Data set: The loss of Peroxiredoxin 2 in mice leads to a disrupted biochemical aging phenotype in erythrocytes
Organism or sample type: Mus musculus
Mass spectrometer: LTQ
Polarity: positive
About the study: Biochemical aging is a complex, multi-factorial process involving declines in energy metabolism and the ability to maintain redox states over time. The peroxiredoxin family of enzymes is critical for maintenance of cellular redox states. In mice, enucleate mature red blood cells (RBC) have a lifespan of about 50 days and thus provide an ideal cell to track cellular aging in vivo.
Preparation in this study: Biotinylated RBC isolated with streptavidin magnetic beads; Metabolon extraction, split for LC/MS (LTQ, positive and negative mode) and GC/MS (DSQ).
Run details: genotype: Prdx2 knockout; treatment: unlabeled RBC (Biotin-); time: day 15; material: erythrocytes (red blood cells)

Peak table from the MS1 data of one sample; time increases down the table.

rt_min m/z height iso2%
4.58 433.5 2.8e4 -
4.58 115.1 2.1e4 -
4.58 624.9 1.2e4 -
4.58 836.2 1.0e4 -
4.58 268.1 8.9e4 -
4.58 208.2 6.1e4 -
4.58 411.2 5.5e4 -
4.58 563.1 3.1e4 -
4.58 408.8 2.1e4 -
4.58 561.9 2.0e4 -
4.58 254.1 1.9e4 -
4.58 432.7 1.7e4 -
4.58 309.1 1.5e4 -
4.58 743.3 1.3e4 -
4.58 320.0 1.2e4 -
4.59 410.8 4.7e4 -
4.59 216.1 3.1e4 -
4.59 238.1 1.8e4 -
4.59 326.4 1.7e4 -
4.59 344.1 1.6e4 -
4.59 568.1 1.1e4 -
4.59 390.1 8.8e4 -
4.59 585.0 1.4e4 -
4.59 569.0 1.3e4 -
4.60 391.1 5.7e4 -
4.60 388.2 5.1e4 -
4.60 573.1 3.1e4 -
4.60 286.1 2.6e4 -
4.60 536.3 2.5e4 -
4.60 372.2 2.4e4 -
4.60 579.6 2.4e4 -
4.60 373.2 2.3e4 -
4.60 575.9 2.1e4 -
4.60 285.2 2.1e4 -
4.60 393.2 1.8e4 -
4.60 453.0 1.6e4 -
4.60 587.5 1.3e4 -
4.60 566.8 1.2e4 -
4.60 564.4 1.2e4 -
4.60 578.1 1.1e4 -
